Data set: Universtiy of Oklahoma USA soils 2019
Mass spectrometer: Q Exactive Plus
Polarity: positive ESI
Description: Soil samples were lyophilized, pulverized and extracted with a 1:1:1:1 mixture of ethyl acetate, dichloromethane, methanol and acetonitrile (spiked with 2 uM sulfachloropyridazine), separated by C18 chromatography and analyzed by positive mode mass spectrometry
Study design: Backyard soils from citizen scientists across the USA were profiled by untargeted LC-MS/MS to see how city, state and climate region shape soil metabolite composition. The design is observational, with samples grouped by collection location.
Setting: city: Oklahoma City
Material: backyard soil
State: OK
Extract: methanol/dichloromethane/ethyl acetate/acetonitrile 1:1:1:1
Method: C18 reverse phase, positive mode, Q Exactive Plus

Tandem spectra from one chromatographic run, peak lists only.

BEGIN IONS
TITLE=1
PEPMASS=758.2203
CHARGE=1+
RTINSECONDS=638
73.047 46
91.058 88
114.073 33
149.045 28
167.055 44
225.042 30
239.094 24
283.030 16
299.061 100
344.976 18
355.069 18
359.028 28
415.036 16
429.088 21
END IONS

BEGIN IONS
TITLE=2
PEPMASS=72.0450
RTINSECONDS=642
53.039 4
54.035 3
55.019 18
55.055 100
56.050 8
57.058 38
70.066 5
72.045 40
END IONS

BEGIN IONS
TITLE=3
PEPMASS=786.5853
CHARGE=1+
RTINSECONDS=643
71.941 3
240.269 2
281.101 3
369.226 2
376.136 4
432.200 15
450.209 18
488.261 8
544.323 7
562.335 34
600.389 2
674.461 15
771.512 2
786.584 100
END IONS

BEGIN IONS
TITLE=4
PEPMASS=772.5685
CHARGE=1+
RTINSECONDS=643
193.087 4
199.995 4
207.136 6
249.076 5
267.086 4
267.158 6
285.097 8
335.218 64
391.281 61
407.239 9
519.366 25
575.422 4
577.773 4
772.567 100
END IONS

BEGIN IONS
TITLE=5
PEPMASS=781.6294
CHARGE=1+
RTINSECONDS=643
57.071 7
135.080 12
161.059 16
169.049 10
216.138 9
218.154 20
244.132 40
246.149 27
272.127 8
290.138 20
318.133 8
336.143 100
354.153 10
392.207 22
END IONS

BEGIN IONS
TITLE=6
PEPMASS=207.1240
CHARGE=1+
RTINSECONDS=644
73.065 38
81.045 23
83.061 44
95.061 31
111.092 28
115.964 31
124.087 57
137.082 56
148.087 71
161.082 21
165.113 100
166.097 31
179.093 38
207.123 59
END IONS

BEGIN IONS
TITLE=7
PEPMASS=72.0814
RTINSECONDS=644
53.039 1
54.034 1
55.019 5
55.055 31
56.050 2
57.058 11
70.066 1
72.081 100
END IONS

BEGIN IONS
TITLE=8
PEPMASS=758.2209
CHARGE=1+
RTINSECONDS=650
73.047 43
91.058 74
114.073 28
149.045 20
167.055 44
225.043 27
239.094 26
299.061 100
344.975 19
355.068 17
359.028 29
415.036 14
429.089 21
503.105 14
END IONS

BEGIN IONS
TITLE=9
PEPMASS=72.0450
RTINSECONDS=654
53.039 4
54.035 3
55.019 20
55.055 100
56.050 7
57.058 39
70.066 4
72.045 45
END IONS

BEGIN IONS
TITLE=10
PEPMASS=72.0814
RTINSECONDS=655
53.039 1
54.035 1
55.019 5
55.055 31
56.050 2
57.058 11
70.066 1
72.081 100
END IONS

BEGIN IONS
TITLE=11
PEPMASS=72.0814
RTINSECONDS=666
53.039 1
54.034 1
55.019 7
55.055 31
56.050 2
57.058 11
70.066 1
72.081 100
END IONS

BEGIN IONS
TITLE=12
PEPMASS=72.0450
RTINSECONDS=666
53.039 4
54.035 5
55.019 22
55.055 100
56.050 7
57.058 37
70.066 4
72.045 55
END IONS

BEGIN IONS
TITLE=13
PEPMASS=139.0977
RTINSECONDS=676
55.055 10
56.050 22
57.045 10
70.066 17
72.081 12
81.045 11
96.081 11
97.076 41
98.048 15
98.072 17
111.092 11
112.087 15
122.071 57
139.098 100
END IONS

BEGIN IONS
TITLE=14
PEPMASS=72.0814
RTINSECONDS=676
53.039 1
54.035 1
55.019 7
55.055 30
56.050 2
57.058 11
70.066 1
72.081 100
END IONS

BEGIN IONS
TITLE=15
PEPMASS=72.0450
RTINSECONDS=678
53.039 4
54.035 3
55.019 22
55.055 100
56.050 6
57.058 37
70.066 4
72.045 40
END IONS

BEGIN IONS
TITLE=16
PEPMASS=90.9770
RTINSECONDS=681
63.080 81
65.039 100
END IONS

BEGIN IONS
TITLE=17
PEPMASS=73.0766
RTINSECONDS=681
56.050 78
56.058 11
70.715 3
73.077 100
END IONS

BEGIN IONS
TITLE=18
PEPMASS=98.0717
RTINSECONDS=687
54.035 6
55.055 1
56.050 6
57.045 12
57.053 2
70.066 2
71.061 6
71.069 2
81.045 21
81.070 1
83.056 1
98.072 100
END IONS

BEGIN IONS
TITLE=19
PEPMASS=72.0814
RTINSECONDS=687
53.039 1
54.035 1
55.019 6
55.055 30
56.050 2
57.058 12
70.066 1
72.081 100
END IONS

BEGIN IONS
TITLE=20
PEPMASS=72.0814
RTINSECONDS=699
53.039 1
54.035 1
55.019 8
55.055 30
56.050 2
57.058 12
70.066 2
72.081 100
END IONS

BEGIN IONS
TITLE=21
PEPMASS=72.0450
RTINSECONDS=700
53.039 4
54.035 2
55.019 24
55.055 100
56.050 8
57.058 42
70.066 4
72.045 41
END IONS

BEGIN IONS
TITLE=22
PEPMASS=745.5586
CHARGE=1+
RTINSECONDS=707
114.983 2
115.868 2
184.972 2
388.802 2
409.182 12
521.307 19
596.184 2
633.430 4
745.557 100
END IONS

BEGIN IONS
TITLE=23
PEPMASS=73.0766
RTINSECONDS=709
56.050 78
56.058 12
58.061 2
73.076 100
END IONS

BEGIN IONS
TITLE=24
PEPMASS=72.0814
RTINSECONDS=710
53.039 1
54.035 1
55.019 8
55.055 30
56.050 2
57.058 12
70.066 2
72.081 100
END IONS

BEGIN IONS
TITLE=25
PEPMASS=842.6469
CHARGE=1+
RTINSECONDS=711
91.039 2
273.004 2
281.101 2
376.136 10
394.147 8
488.263 18
506.270 26
600.385 5
618.396 25
730.520 11
842.644 100
END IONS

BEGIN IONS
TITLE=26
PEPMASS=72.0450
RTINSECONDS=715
53.039 4
54.035 3
55.019 24
55.055 100
56.050 7
57.058 43
70.066 5
72.045 42
END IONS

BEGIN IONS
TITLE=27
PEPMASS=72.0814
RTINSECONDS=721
53.039 1
54.034 1
55.019 3
55.055 31
56.050 2
57.058 12
70.066 1
72.081 100
END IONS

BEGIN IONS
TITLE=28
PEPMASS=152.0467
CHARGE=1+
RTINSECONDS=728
69.994 2
78.999 8
88.005 89
97.010 29
100.014 6
101.025 3
111.020 100
115.964 29
116.972 5
120.026 3
129.020 5
133.975 13
138.980 7
139.988 2
END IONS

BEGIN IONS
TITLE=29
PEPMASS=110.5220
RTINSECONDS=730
72.938 7
77.999 14
87.004 100
88.005 23
90.948 3
96.010 11
97.010 12
99.014 5
END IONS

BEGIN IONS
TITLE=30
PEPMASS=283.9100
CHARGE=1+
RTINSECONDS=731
72.938 25
84.960 100
206.929 42
208.883 30
209.883 68
224.938 26
232.900 39
232.928 37
237.878 33
237.907 21
242.884 39
260.895 48
260.932 72
283.912 30
END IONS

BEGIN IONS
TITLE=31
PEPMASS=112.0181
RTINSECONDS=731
70.942 2
88.005 7
89.002 100
98.007 53
101.011 4
112.018 9
END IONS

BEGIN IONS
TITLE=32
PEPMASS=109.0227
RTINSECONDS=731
70.942 4
74.998 4
77.002 15
86.007 100
88.953 3
95.012 11
98.014 9
109.023 6
END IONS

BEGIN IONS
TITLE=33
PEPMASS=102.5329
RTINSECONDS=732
56.965 100
70.013 12
79.018 37
88.023 17
91.129 2
END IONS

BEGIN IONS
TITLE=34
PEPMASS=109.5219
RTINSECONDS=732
72.938 5
77.999 13
86.007 3
87.004 100
90.948 3
96.010 12
END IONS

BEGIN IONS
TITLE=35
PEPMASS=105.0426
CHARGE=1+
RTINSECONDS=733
60.958 100
63.929 5
79.054 5
81.015 21
90.020 5
93.024 5
105.045 7
END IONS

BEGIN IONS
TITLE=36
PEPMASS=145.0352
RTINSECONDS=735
60.987 2
62.930 39
78.998 2
97.008 3
103.956 15
121.966 100
122.019 33
145.035 5
END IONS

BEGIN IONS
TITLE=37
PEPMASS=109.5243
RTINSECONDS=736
72.938 4
77.999 12
86.007 4
87.004 100
90.948 2
96.010 13
END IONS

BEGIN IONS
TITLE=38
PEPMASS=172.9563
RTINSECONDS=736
80.993 6
90.904 24
97.008 3
99.003 28
104.009 6
113.964 3
122.019 100
131.930 18
132.003 38
145.035 12
149.940 27
150.014 98
172.956 7
END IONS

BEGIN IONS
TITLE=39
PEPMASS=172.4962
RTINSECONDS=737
88.953 7
89.940 4
90.904 23
99.004 29
104.009 6
107.951 5
122.019 100
130.966 11
131.930 16
132.003 40
145.035 16
148.977 12
149.940 26
150.014 96
END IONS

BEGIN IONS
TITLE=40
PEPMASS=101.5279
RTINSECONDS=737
56.965 100
70.013 23
79.018 54
88.023 11
END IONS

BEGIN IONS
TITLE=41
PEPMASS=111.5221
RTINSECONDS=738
56.965 11
75.877 6
77.014 11
88.005 100
89.002 42
97.010 52
98.008 47
END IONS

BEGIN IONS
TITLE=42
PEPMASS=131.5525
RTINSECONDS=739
60.987 4
78.998 5
80.993 4
86.097 19
97.008 12
99.004 51
104.009 5
120.024 3
122.019 100
END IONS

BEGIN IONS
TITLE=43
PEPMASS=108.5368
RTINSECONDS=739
70.942 4
77.001 13
85.007 2
86.007 100
88.953 2
95.012 10
END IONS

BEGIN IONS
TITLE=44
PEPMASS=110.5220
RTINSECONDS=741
56.965 2
72.938 6
77.999 13
87.004 100
88.005 16
88.023 2
90.948 3
96.010 10
97.010 8
99.014 3
END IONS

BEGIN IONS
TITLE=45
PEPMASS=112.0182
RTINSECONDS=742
56.965 8
68.008 7
70.942 13
77.013 15
84.082 2
88.005 4
89.002 100
98.008 61
112.018 3
END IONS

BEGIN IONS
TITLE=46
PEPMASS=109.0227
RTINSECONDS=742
56.965 3
70.942 3
74.998 3
77.002 13
86.007 100
88.953 2
95.012 12
98.014 7
109.022 3
END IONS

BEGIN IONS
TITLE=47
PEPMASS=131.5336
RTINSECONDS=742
60.987 3
78.997 6
80.993 5
86.097 20
97.008 13
99.004 53
104.009 4
122.019 100
END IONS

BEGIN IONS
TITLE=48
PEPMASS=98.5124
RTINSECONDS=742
56.965 100
END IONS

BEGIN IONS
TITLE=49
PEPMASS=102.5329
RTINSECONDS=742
56.965 100
70.013 12
79.018 52
88.024 22
END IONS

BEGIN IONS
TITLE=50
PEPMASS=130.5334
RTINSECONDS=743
60.987 4
71.930 9
72.938 5
74.024 4
78.997 19
84.045 19
84.081 5
88.953 23
89.940 7
97.008 100
102.013 4
107.951 13
120.024 35
125.961 9
END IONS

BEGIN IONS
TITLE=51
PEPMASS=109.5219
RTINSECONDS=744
72.938 4
77.999 11
86.007 3
87.004 100
96.010 11
END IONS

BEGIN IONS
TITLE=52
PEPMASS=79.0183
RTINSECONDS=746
55.736 3
56.965 7
61.011 21
63.998 51
72.077 5
73.875 3
74.561 4
79.022 100
END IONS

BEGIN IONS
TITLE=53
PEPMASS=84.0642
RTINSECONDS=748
55.055 2
56.050 100
67.055 5
END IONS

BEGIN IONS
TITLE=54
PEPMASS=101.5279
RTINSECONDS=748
56.965 100
70.013 22
79.018 56
88.023 13
END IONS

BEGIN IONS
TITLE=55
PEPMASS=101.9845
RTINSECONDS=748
56.965 100
70.013 14
79.018 52
88.023 23
END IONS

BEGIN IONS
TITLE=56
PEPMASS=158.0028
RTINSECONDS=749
60.987 2
78.997 24
97.008 64
106.992 61
112.112 5
120.024 5
125.002 100
130.008 9
148.018 9
158.003 3
END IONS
